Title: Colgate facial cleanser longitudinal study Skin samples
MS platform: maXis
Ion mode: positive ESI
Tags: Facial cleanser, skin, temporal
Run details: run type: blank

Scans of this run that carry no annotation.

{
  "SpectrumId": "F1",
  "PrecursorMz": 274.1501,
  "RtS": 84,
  "mz_array": [91.0398,93.0427,119.0867,159.1158,173.0764,191.1011,195.9629,222.1114,233.0986,233.1248,239.2112,240.1448,241.1466,255.2303,255.2642,256.2449,256.9774,267.1034],
  "intensity_array": [100,13,11,16,19,13,13,13,11,15,16,23,25,18,13,14,16,12]
}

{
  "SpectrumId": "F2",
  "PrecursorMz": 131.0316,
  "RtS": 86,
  "mz_array": [130.0844,130.2900,131.0334,131.0751,131.2523],
  "intensity_array": [53,3,100,16,4]
}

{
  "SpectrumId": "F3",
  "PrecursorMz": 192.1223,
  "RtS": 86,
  "mz_array": [100.0791,137.0948,152.1075,163.0177,175.1155,192.1243],
  "intensity_array": [21,14,26,28,18,100]
}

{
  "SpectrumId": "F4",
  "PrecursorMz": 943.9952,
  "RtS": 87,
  "mz_array": [378.7383,442.8356,624.3458,861.4117,943.9890],
  "intensity_array": [7,10,11,11,100]
}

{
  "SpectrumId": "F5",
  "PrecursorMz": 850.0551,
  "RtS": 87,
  "mz_array": [233.0770,236.9650,248.9195,291.9415,303.1959,309.9715,329.9662,411.9447,427.2321,471.9617,520.9142,543.9396,563.9595,675.9749,730.9496,791.3821,807.9996,809.0063],
  "intensity_array": [14,17,11,9,17,9,10,10,8,9,9,14,17,20,9,10,100,29]
}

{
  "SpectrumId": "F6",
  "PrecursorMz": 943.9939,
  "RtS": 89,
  "mz_array": [272.9817,383.9558,420.1259,443.8624,451.8176,474.7648,636.1112,644.1526,665.4297,769.8510,840.5611,850.0578,944.0000],
  "intensity_array": [8,16,14,11,10,11,9,17,4,7,14,15,100]
}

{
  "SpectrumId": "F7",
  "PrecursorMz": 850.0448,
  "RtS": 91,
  "mz_array": [175.9870,191.0091,195.0349,208.9256,236.9604,243.9476,282.0371,321.9178,372.3438,434.9480,451.9626,675.9782,676.9860,691.9797,808.0009,809.0064,809.9925,850.0460],
  "intensity_array": [7,7,9,7,19,6,10,7,6,6,9,16,6,8,100,17,7,39]
}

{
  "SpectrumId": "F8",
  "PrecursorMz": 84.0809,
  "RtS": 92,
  "mz_array": [82.0651,84.0785],
  "intensity_array": [23,100]
}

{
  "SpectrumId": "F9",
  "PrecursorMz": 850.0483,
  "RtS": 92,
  "mz_array": [168.0693,235.9732,236.9580,247.9220,271.0546,291.9532,320.9245,341.9399,376.8647,412.0149,471.9736,561.9559,693.9780,765.9870,807.9988,808.9982,810.0105,850.0433],
  "intensity_array": [10,12,10,11,11,10,13,14,11,11,10,11,12,12,100,28,15,30]
}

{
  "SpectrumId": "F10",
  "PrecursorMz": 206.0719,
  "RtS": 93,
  "mz_array": [81.0317,91.0621,94.9939,99.0059,117.0207,146.9837,149.0890,157.0421,165.0366,169.1207,175.0197,179.8860,183.0053,189.1502],
  "intensity_array": [13,16,23,100,17,4,11,26,11,8,68,4,12,7]
}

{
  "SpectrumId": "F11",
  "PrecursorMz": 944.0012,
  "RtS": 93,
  "mz_array": [194.0860,281.1743,365.1482,386.7781,506.7882,659.7768,681.0560,754.8596,824.8229,824.9957,853.7172,863.0962,925.8970,943.9915],
  "intensity_array": [18,12,15,11,10,13,13,5,10,7,8,16,9,100]
}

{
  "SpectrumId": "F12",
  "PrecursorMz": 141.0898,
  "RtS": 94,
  "mz_array": [96.0881,108.9569,112.0747,114.0907,123.0807,141.0890],
  "intensity_array": [5,19,30,23,23,100]
}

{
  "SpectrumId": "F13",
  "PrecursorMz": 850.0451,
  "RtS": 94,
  "mz_array": [226.9087,248.9207,256.9736,267.9982,293.1852,320.9184,329.9734,338.9271,349.9374,388.9866,431.9470,480.0159,523.9415,563.9608,564.9756,808.0027,808.9996,850.0508],
  "intensity_array": [12,14,11,13,13,37,12,15,12,19,14,12,18,16,26,100,18,93]
}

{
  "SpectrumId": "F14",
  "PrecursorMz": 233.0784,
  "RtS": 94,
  "mz_array": [139.0773,168.9249,175.0188,181.0304,193.9751,196.1189,211.0181,215.8851,233.0755],
  "intensity_array": [14,12,17,13,14,17,3,7,100]
}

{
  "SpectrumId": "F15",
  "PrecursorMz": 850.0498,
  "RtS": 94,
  "mz_array": [183.9440,260.9846,308.9612,315.9385,317.9455,347.9791,395.9752,431.9436,543.9611,584.9465,603.9576,655.8459,675.9827,678.9654,789.9881,808.0000,810.0090,850.0468],
  "intensity_array": [7,5,5,5,7,5,7,7,11,5,5,5,11,5,5,100,7,34]
}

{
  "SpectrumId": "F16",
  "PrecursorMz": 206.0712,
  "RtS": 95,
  "mz_array": [81.0313,99.0049,100.0074,117.0138,145.1225,149.0170,157.0484,165.0509,169.9942,170.1329,173.0373,175.0225,189.1088,189.1631],
  "intensity_array": [11,100,13,16,7,8,4,6,8,9,4,55,6,8]
}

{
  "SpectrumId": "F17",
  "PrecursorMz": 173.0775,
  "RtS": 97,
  "mz_array": [100.0797,109.1055,112.9608,127.0717,134.9971,139.0736,150.0174,155.0607,167.0276],
  "intensity_array": [45,79,86,35,74,67,60,52,100]
}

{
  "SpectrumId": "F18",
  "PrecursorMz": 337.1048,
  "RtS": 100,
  "mz_array": [84.0820,100.0795,122.0566,153.0054,174.0099,181.0202,207.0542,218.0747,254.8787,275.1517,291.0690,293.1215,295.9955,301.0588,310.9764,313.8869,335.2181,337.1056],
  "intensity_array": [5,9,11,6,4,4,3,6,4,5,4,4,4,3,3,3,4,100]
}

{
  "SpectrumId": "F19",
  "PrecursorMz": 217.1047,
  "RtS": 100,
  "mz_array": [102.0960,111.1105,147.9819,155.0669,155.1023,156.0756,159.1093,181.1252,182.1250,192.9879,193.0076,193.9876,199.1665,201.0969,201.1494,217.1040],
  "intensity_array": [30,7,15,21,16,12,4,11,18,17,8,15,41,8,18,100]
}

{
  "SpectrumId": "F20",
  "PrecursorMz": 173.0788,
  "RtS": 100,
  "mz_array": [98.9752,112.9545,131.0325,138.0566,157.0804,157.1156,173.0804],
  "intensity_array": [27,13,56,18,5,9,100]
}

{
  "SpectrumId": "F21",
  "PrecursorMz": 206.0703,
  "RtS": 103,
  "mz_array": [82.0309,99.0054,122.0648,147.0270,157.0438,165.0316,171.1025,175.0194,189.1709,190.1199],
  "intensity_array": [18,100,6,18,16,4,14,80,17,14]
}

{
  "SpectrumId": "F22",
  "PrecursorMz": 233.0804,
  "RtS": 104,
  "mz_array": [101.0627,110.0688,143.9507,155.1718,158.9940,163.0785,167.0179,175.9746,193.0326,199.1359,215.1585,217.1729,218.1240,233.0784],
  "intensity_array": [15,16,21,27,16,18,11,17,15,15,10,4,6,100]
}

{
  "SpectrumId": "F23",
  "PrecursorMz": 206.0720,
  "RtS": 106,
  "mz_array": [81.0275,99.0070,99.0400,122.0617,126.1012,131.0048,147.0199,156.0388,156.1146,164.0307,165.0356,169.1331,173.0827,175.0218,187.0944,189.1162],
  "intensity_array": [9,100,11,14,8,10,10,8,6,8,11,8,9,46,5,6]
}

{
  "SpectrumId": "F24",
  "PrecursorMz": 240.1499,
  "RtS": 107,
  "mz_array": [96.9951,99.0801,131.0312,132.0124,132.0382,139.0389,141.0859,161.1350,193.1592,205.1227,223.1441,223.1750],
  "intensity_array": [18,8,100,9,10,12,7,12,5,3,12,7]
}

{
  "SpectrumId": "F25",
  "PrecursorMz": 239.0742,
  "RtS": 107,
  "mz_array": [109.0995,131.0323,149.0425,163.0747,177.0688,197.0066,203.1848,214.9976],
  "intensity_array": [15,100,10,9,14,10,16,10]
}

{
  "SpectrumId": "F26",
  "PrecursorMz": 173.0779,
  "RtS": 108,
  "mz_array": [75.0429,85.0640,99.0057,115.0091,131.0327,132.0354,150.0231,158.9921,165.0081,173.0785],
  "intensity_array": [18,24,20,25,32,20,15,21,13,100]
}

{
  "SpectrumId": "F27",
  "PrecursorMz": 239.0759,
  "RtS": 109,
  "mz_array": [112.9880,131.0303,132.0357,135.1179,137.0931,163.0711,163.0971,163.1451,175.1480,193.1555,219.0485,220.1370,222.1843,223.0990,239.0795],
  "intensity_array": [20,100,48,23,20,42,6,5,17,22,18,21,9,13,26]
}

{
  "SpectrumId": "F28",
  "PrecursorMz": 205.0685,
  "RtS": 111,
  "mz_array": [99.0065,105.0331,115.0718,116.0686,117.0121,121.0041,122.0578,141.0919,163.9838,166.0912,169.0883,169.1176,171.0989,174.8739,175.0197,175.2000,187.0938,205.0700],
  "intensity_array": [100,6,7,8,8,8,3,6,8,5,5,6,6,5,35,3,5,62]
}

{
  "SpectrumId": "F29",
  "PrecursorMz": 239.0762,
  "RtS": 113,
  "mz_array": [131.0324,140.0455,141.0820,151.1064,174.9829,179.0278,180.0647,181.0883,190.0312,208.0723,221.1207,237.2214],
  "intensity_array": [100,7,13,20,13,19,13,14,9,19,13,17]
}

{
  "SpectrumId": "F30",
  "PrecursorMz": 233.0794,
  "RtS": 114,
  "mz_array": [106.0268,125.9582,153.9581,154.0213,155.1526,173.0557,174.1198,192.0092,193.1195,193.9558,195.0150,199.0952,205.0700,211.0980,217.1086,217.1401,233.0814],
  "intensity_array": [31,24,23,4,17,19,18,17,30,36,20,22,21,30,11,17,100]
}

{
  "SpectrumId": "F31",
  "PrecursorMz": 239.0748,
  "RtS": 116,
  "mz_array": [96.0930,100.0724,123.0806,131.0318,149.0466,156.0773,163.0721,165.9225,181.0290,197.1153,203.1837,214.0188,228.9301],
  "intensity_array": [14,10,8,100,11,7,11,7,9,5,5,5,6]
}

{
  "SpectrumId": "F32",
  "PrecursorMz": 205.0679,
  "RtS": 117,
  "mz_array": [99.0050,101.1310,107.0392,113.0984,133.0666,157.0419,175.0244,181.9896,187.0794,187.1171,205.0656],
  "intensity_array": [100,7,10,11,8,11,46,8,11,8,57]
}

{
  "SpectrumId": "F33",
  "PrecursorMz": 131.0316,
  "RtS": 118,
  "mz_array": [86.0951,97.0258,99.0036,102.0882,112.9905,122.0188,131.0321],
  "intensity_array": [7,6,14,6,7,3,100]
}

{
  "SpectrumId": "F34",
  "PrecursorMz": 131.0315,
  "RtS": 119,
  "mz_array": [86.0965,99.0035,113.9606,131.0322],
  "intensity_array": [7,5,10,100]
}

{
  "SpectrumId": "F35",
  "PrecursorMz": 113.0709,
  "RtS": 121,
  "mz_array": [112.0751,113.0233,113.0715,113.0977],
  "intensity_array": [30,24,100,49]
}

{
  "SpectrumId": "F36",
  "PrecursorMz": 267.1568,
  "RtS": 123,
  "mz_array": [85.0975,110.0255,181.0034,225.1050,235.1075,249.1414,249.1909,249.2341,267.1544],
  "intensity_array": [29,23,14,26,21,19,25,6,100]
}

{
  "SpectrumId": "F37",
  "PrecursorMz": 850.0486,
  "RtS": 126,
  "mz_array": [236.9641,245.9368,320.9373,324.1660,359.9562,403.9499,431.9425,501.9723,535.1630,563.9765,675.9764,694.0037,808.0041,808.2896,809.0201,809.9884,810.9854,850.0434],
  "intensity_array": [13,7,8,7,10,7,13,7,6,13,12,6,100,6,24,11,7,38]
}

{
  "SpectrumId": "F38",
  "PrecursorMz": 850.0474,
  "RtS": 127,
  "mz_array": [288.9839,356.9596,366.6815,378.9377,411.9478,482.7383,488.9329,523.9578,564.9960,655.9704,656.9390,675.9845,676.9861,765.9816,807.9990,809.0040,809.9906,850.0571],
  "intensity_array": [13,18,11,10,13,11,13,15,10,10,14,36,29,10,100,18,11,75]
}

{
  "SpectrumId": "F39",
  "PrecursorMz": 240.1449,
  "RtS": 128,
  "mz_array": [131.0307,132.0376,141.0464,163.0739,180.0647,180.1066,197.0105,207.0601,223.1701],
  "intensity_array": [100,8,7,5,10,4,7,4,9]
}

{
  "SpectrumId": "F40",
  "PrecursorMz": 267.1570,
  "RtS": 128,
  "mz_array": [95.0846,97.0639,121.1041,143.1076,177.0071,191.1870,193.1449,203.0053,209.1342,211.1987,227.9475,247.1261,249.1487,249.1821,249.2183,255.0045,265.1385,267.1538],
  "intensity_array": [10,11,16,19,13,15,14,12,11,11,21,15,14,7,13,17,10,100]
}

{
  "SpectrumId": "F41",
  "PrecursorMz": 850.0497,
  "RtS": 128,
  "mz_array": [175.8946,216.9491,234.0959,237.9677,258.9630,317.9268,340.9261,360.9342,389.9349,404.8542,563.9855,675.9814,676.9990,696.0044,807.9993,809.0182,809.9995,850.0399],
  "intensity_array": [9,8,12,9,18,8,8,10,8,10,15,12,9,9,100,25,11,26]
}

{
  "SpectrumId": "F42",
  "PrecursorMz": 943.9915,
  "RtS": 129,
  "mz_array": [199.0874,414.8673,425.8432,572.9454,674.8673,835.5316,837.5214,900.0294,943.9865],
  "intensity_array": [14,7,9,16,9,6,9,5,100]
}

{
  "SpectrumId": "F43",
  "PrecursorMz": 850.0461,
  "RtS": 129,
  "mz_array": [230.9277,297.9624,299.9271,319.9530,325.9779,328.9672,360.7949,431.9627,451.8174,451.9760,563.9615,589.1121,632.7058,655.9462,675.9990,808.0061,809.0153,850.0489],
  "intensity_array": [14,9,10,12,10,8,8,12,7,9,8,11,7,8,29,100,28,56]
}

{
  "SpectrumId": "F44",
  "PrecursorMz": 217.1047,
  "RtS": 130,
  "mz_array": [86.0247,95.0751,125.0976,148.9954,149.9587,160.0291,171.1370,173.1168,181.0804,183.0981,185.0740,189.0440,189.1146,193.0323,193.9871,199.1583,217.1085],
  "intensity_array": [16,19,24,35,27,17,21,23,19,11,20,16,12,25,34,20,100]
}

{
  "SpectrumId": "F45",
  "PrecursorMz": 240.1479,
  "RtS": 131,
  "mz_array": [85.0585,96.9965,105.0331,107.0837,131.0323,139.0432,142.9504,149.0434,153.0934,158.9648,164.0797,175.9561,177.0544,180.0666,205.1186,205.1968,221.0791,223.1288],
  "intensity_array": [10,18,10,14,100,14,13,11,8,7,10,12,12,16,8,10,8,18]
}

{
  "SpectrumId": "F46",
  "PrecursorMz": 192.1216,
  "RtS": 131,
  "mz_array": [83.0201,95.0828,100.0746,113.0030,118.0858,131.0293,157.0879,158.0935,161.0588,164.0852,169.0562,171.0086,174.1152],
  "intensity_array": [71,98,70,76,96,91,76,53,100,51,79,13,65]
}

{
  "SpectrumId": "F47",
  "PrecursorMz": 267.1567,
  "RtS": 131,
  "mz_array": [82.0286,100.0732,109.0646,117.0928,123.1143,158.9627,175.1454,184.0270,185.1277,225.0619,237.2131,245.1002,250.2074,251.2298,267.1555],
  "intensity_array": [27,23,34,21,28,21,4,17,23,24,18,31,21,14,100]
}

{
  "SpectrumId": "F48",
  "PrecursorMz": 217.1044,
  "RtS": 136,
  "mz_array": [99.1166,133.0143,165.0912,172.9520,173.1113,181.0937,183.1003,198.1476,199.1692,201.1085,201.1573,217.1045],
  "intensity_array": [20,20,19,20,11,21,31,22,18,11,16,100]
}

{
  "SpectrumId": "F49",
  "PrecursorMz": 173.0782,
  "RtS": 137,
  "mz_array": [75.0346,89.0579,93.0344,99.9802,110.9745,115.9548,125.0520,127.9799,131.0331,148.9947,151.0148,155.0717,155.1060,173.0792],
  "intensity_array": [11,4,15,18,5,11,14,21,22,20,17,20,27,100]
}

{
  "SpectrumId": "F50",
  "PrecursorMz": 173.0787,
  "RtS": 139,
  "mz_array": [98.9744,105.9637,113.0935,115.0096,131.0431,154.0863,155.1093,158.0691,173.0796],
  "intensity_array": [11,15,13,7,11,22,10,9,100]
}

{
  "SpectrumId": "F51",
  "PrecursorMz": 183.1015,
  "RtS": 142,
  "mz_array": [109.1079,113.9636,125.0602,131.9751,133.0836,143.0825,155.0714,155.1044,159.9759,162.0056,164.0734,165.0850],
  "intensity_array": [49,64,38,55,99,64,13,57,75,32,33,100]
}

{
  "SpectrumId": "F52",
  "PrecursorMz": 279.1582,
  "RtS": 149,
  "mz_array": [81.0314,99.0041,111.1166,149.0267,157.0409,158.0499,165.1593,173.0413,181.1230,196.0199,201.0297,201.0760,201.1161,219.2086,221.1192,230.0266,262.2391,277.2184],
  "intensity_array": [12,8,4,6,4,4,4,100,3,4,5,4,6,4,3,5,3,4]
}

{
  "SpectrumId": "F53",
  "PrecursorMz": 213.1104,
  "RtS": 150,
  "mz_array": [83.0207,123.0621,126.9644,147.0043,150.0608,167.1117,171.1020,173.9625,195.0990,195.1694,213.1102],
  "intensity_array": [33,25,17,26,18,22,30,24,16,29,100]
}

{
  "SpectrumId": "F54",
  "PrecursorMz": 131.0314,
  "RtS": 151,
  "mz_array": [113.9709,131.0327],
  "intensity_array": [8,100]
}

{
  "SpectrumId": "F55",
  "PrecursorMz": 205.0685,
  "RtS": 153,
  "mz_array": [81.0284,99.0052,122.0552,123.0794,146.0727,151.0804,157.0460,164.0850,164.9798,171.0987,173.1185,175.0216,179.0293,186.1138,186.1553,187.0542,205.0715],
  "intensity_array": [13,100,12,8,7,9,12,5,13,9,11,84,19,14,11,7,66]
}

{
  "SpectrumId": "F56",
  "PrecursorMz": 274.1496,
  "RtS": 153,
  "mz_array": [89.0622,91.0405,91.1047,92.0433,93.0682,115.0053,115.0790,119.0894,126.0776,166.1036,180.1430,185.0442,228.1324,233.1440,234.0037,240.1405,256.2285,258.2245],
  "intensity_array": [12,100,9,18,17,13,22,14,22,26,15,11,15,7,8,23,10,18]
}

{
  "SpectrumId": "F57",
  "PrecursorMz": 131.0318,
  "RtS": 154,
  "mz_array": [86.0954,113.0575,113.9645,131.0325],
  "intensity_array": [7,6,19,100]
}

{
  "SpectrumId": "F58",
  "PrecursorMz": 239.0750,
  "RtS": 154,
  "mz_array": [115.0034,131.0302,132.0331,139.0374,163.1010,167.0688,177.0955,179.0651,181.0505,196.0371,239.0757],
  "intensity_array": [7,100,10,7,9,6,9,8,8,5,7]
}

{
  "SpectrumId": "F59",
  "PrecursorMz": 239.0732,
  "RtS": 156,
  "mz_array": [99.0067,109.0975,115.0038,131.0314,139.0355,140.0647,157.0431,161.0912,175.1451,181.0843,221.1666,229.9371,235.0235,237.1082],
  "intensity_array": [9,9,16,100,12,5,11,7,11,18,10,9,9,9]
}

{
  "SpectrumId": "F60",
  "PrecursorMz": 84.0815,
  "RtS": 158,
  "mz_array": [83.0850,84.0440,84.0808],
  "intensity_array": [25,25,100]
}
